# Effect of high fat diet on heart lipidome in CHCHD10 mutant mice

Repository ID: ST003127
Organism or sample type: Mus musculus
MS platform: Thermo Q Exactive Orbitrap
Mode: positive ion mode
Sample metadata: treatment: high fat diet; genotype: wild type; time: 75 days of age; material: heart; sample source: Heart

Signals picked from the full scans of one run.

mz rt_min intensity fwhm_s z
467.315 23.08 1.2e7 9 1
577.425 23.08 1.0e7 9 1
896.747 23.08 9.5e6 11 1
659.502 23.08 8.4e6 8 1
671.502 23.08 7.5e6 9 1
868.716 23.10 1.2e7 11 1
817.609 23.10 8.3e6 11 1
648.737 23.18 9.4e6 9 1
603.534 23.24 2.1e7 19 1
786.600 23.26 1.5e7 5 1
876.799 23.26 1.2e7 5 -
874.785 23.26 1.2e7 5 1
810.599 23.26 1.1e7 5 1
902.815 23.26 1.0e7 5 -
900.801 23.26 8.8e6 5 1
764.675 23.28 6.9e7 10 1
738.660 23.28 3.0e7 11 1
712.644 23.28 7.7e6 11 1
790.691 23.32 6.7e7 11 1
890.779 23.34 7.5e6 25 1
816.706 23.36 6.8e7 11 1
866.722 23.36 9.3e6 18 1
968.769 23.36 8.9e6 16 1
577.519 23.38 1.3e7 20 1
840.706 23.38 1.1e7 19 1
842.722 23.40 7.8e7 12 1
868.737 23.42 7.3e7 14 1
892.737 23.42 1.5e7 11 1
894.753 23.44 1.1e8 12 1
798.674 23.44 8.0e6 7 1
944.768 23.46 3.6e7 10 1
918.753 23.48 1.9e7 14 1
880.716 23.56 2.7e8 8 1
863.690 23.56 9.2e7 8 1
766.691 23.56 6.9e7 8 1
740.675 23.56 1.5e7 7 1
818.722 23.60 2.7e8 11 1
792.706 23.60 1.8e8 10 1
970.783 23.60 1.7e7 13 1
844.737 23.64 4.1e8 11 1
914.815 23.64 8.8e6 10 1
902.815 23.64 7.9e6 12 1
849.693 23.64 7.6e6 10 1
928.830 23.66 1.0e7 11 1
870.753 23.68 5.6e8 12 1
980.862 23.68 1.6e7 12 1
954.846 23.68 1.4e7 12 1
966.847 23.68 1.0e7 11 1
896.768 23.70 6.7e8 12 1
901.724 23.70 1.3e7 13 1
940.830 23.70 1.0e7 11 1
875.708 23.70 9.4e6 13 1
920.768 23.72 1.4e8 11 1
946.784 23.72 9.5e7 11 1
780.706 23.74 7.4e6 11 1
806.722 23.76 1.3e7 11 1
832.737 23.78 2.0e7 10 1
884.768 23.80 3.3e7 8 1
858.753 23.80 3.2e7 8 1
998.814 23.80 7.8e6 11 1
922.783 23.82 3.2e8 8 1
972.799 23.82 1.9e7 16 1
927.739 23.82 7.3e6 7 1
794.722 23.86 2.1e8 7 1
851.708 23.86 1.4e7 8 1
878.813 23.86 8.1e6 6 1
820.737 23.88 6.5e8 11 1
930.846 23.88 3.5e7 13 1
768.706 23.88 3.3e7 10 1
916.831 23.88 2.7e7 13 1
904.829 23.88 1.9e7 12 1
890.816 23.88 1.6e7 11 1
547.471 23.88 1.0e7 10 1
549.487 23.88 9.0e6 11 -
846.753 23.90 1.3e9 11 1
601.518 23.90 1.8e7 14 1
850.764 23.90 1.0e7 8 -
576.505 23.92 8.7e6 12 -
872.768 23.96 2.3e9 12 1
898.783 23.96 2.0e9 11 1
956.861 23.96 5.7e7 13 1
942.846 23.96 4.4e7 13 1
982.877 23.96 4.1e7 12 1
968.862 23.96 3.7e7 13 1
903.739 23.96 2.1e7 16 1
878.727 23.96 1.3e7 17 -
573.487 23.96 8.7e6 12 1
881.758 23.96 8.6e6 11 1
600.506 23.96 8.0e6 10 -
899.694 23.96 7.7e6 10 -
855.740 23.98 1.3e7 11 1
928.831 24.00 1.2e7 14 -
948.799 24.02 1.0e8 13 1
877.724 24.04 2.0e7 16 -
974.814 24.04 1.9e7 20 1
808.737 24.06 2.2e7 10 1
950.814 24.08 1.8e8 10 1
860.769 24.08 1.6e8 7 1
886.784 24.08 1.3e8 7 1
834.753 24.08 7.0e7 8 1
912.799 24.08 2.3e7 8 1
1008.893 24.08 1.0e7 8 1
924.799 24.10 5.2e8 8 1
976.830 24.10 2.4e7 8 1
929.754 24.10 1.2e7 7 1
994.876 24.10 8.4e6 10 1
829.797 24.16 1.5e8 8 1
971.881 24.16 1.9e7 18 -
892.830 24.16 9.1e6 12 1
907.849 24.16 8.5e6 8 -
828.790 24.16 7.4e6 8 -
822.753 24.18 4.0e8 12 1
984.894 24.18 3.7e7 17 1
549.487 24.18 1.7e7 8 1
901.896 24.18 1.1e7 13 -
874.784 24.22 3.7e9 13 1
900.799 24.22 2.6e9 14 1
796.737 24.22 5.6e7 13 1
958.877 24.22 5.3e7 18 1
575.503 24.22 4.6e7 13 1
601.518 24.22 4.5e7 13 1
551.503 24.22 1.1e7 13 1
906.847 24.22 1.0e7 10 -
875.716 24.22 9.9e6 13 -
523.472 24.22 7.6e6 10 -
848.769 24.24 1.7e9 16 1
918.846 24.24 2.4e7 19 -
857.758 24.24 1.3e7 12 1
604.536 24.24 9.5e6 11 -
875.859 24.24 9.5e6 12 -
883.772 24.26 1.1e7 14 1
944.862 24.32 4.3e7 17 1
919.849 24.32 1.7e7 19 -
932.861 24.34 3.1e7 22 1
970.878 24.34 2.8e7 18 -
879.740 24.34 2.1e7 18 1
888.800 24.38 2.3e8 8 1
862.785 24.38 2.1e8 8 1
836.769 24.38 8.5e7 8 1
914.815 24.38 6.0e7 8 1
905.755 24.38 1.7e7 20 1
926.815 24.40 2.6e8 16 1
952.830 24.40 1.5e8 10 1
978.846 24.40 2.4e7 8 1
810.753 24.40 1.3e7 8 1
972.893 24.44 3.8e7 18 1
907.771 24.44 2.1e7 23 -
986.909 24.46 5.3e7 19 1
961.897 24.48 3.8e7 19 -
947.882 24.48 2.9e7 20 -
903.911 24.48 9.5e6 14 -
603.534 24.50 7.3e7 14 1
876.800 24.54 3.5e9 14 1
902.815 24.54 2.8e9 16 1
928.830 24.54 2.3e8 19 1
577.518 24.54 9.5e7 12 1
885.789 24.54 8.0e6 12 -
850.784 24.56 1.5e9 13 1
826.775 24.56 2.9e7 13 -
551.503 24.56 2.6e7 11 1
824.769 24.62 1.4e8 12 1
946.878 24.62 3.9e7 19 -
920.862 24.62 2.7e7 16 1
827.779 24.62 7.4e6 10 -
960.893 24.64 5.8e7 20 -
934.877 24.64 3.3e7 17 1
855.739 24.64 8.0e6 12 1
881.755 24.68 1.9e7 16 1
908.770 24.68 1.2e7 16 -
944.859 24.68 8.8e6 13 -
910.821 24.70 1.6e7 11 1
884.804 24.70 9.6e6 10 1
890.815 24.72 2.2e8 10 1
864.800 24.72 1.3e8 8 1
916.831 24.72 8.2e7 10 1
954.846 24.72 7.0e7 11 1
980.861 24.72 1.9e7 11 1
942.846 24.72 8.9e6 10 1
898.784 24.74 2.0e7 13 -
838.784 24.74 1.7e7 8 1
823.757 24.74 9.9e6 13 -
886.822 24.78 1.1e7 8 1
956.861 24.80 4.1e7 14 1
369.351 24.80 2.8e7 8 1
690.617 24.80 2.4e7 7 1
860.806 24.80 2.0e7 7 1
1000.924 24.80 1.1e7 10 1
935.800 24.80 8.3e6 12 -
834.789 24.80 7.6e6 8 1
1014.938 24.82 1.2e7 13 1
930.846 24.84 4.8e8 12 1
974.909 24.84 5.1e7 13 1
904.831 24.86 3.1e9 12 1
988.924 24.86 6.4e7 13 1
605.550 24.86 6.2e7 11 1
909.785 24.86 3.0e7 18 1
878.816 24.90 2.0e9 12 1
962.908 24.90 4.6e7 13 1
948.893 24.90 3.8e7 13 1
579.534 24.90 2.0e7 12 1
936.837 24.90 1.0e7 13 1
879.731 24.90 7.7e6 11 -
852.800 24.96 1.8e8 12 1
884.773 24.96 1.1e7 17 -
883.772 25.04 1.6e7 17 -
938.852 25.04 1.0e7 14 1
982.876 25.04 8.3e6 16 1
918.846 25.06 5.3e7 11 1
944.861 25.06 1.4e7 12 1
912.835 25.06 1.4e7 14 1
666.617 25.06 7.3e6 7 1
892.831 25.08 6.6e7 10 1
866.815 25.10 8.1e6 11 1
862.821 25.14 4.0e7 8 1
888.837 25.14 1.9e7 8 1
958.878 25.16 6.6e7 10 1
836.805 25.16 2.5e7 8 1
984.893 25.16 1.7e7 10 1
563.539 25.16 1.1e7 7 1
937.816 25.18 1.1e7 10 1
932.862 25.20 3.3e8 10 1
906.847 25.22 9.5e8 8 1
990.940 25.22 2.2e7 8 1
605.550 25.22 2.0e7 10 1
976.925 25.22 1.6e7 8 1
964.871 25.22 8.9e6 10 1
880.830 25.24 9.4e7 10 1
911.802 25.24 2.4e7 11 1
940.867 25.30 8.6e6 13 1
914.851 25.30 7.8e6 17 1
946.877 25.34 1.2e7 11 1
920.862 25.36 1.5e7 10 1
369.351 25.38 1.6e7 7 1
916.868 25.44 1.0e7 8 1
864.837 25.46 2.5e7 8 1
890.853 25.46 1.6e7 10 1
960.894 25.48 4.0e7 8 1
986.909 25.48 1.9e7 11 1
934.878 25.52 4.8e7 10 1
1195.123 25.65 1.6e7 10 1
918.884 25.77 7.9e6 11 1
892.868 25.79 1.0e7 8 1
988.925 25.81 8.2e6 11 1
962.909 25.83 8.0e6 8 1
876.800 27.39 4.1e7 5 1
902.815 27.39 3.5e7 5 1
904.829 27.39 2.6e7 5 1
850.784 27.39 1.8e7 5 1
874.784 27.39 1.4e7 5 1
900.800 27.39 1.1e7 5 1
881.755 27.39 7.1e6 5 1
848.769 27.39 7.0e6 5 1
786.599 27.56 2.6e7 6 1
788.614 27.56 1.7e7 6 1
810.599 27.58 2.4e7 6 1
760.584 27.58 1.2e7 6 1
834.599 27.58 1.1e7 6 1
806.568 27.58 8.4e6 6 1
782.568 27.58 8.3e6 6 1
758.568 27.58 7.3e6 6 1
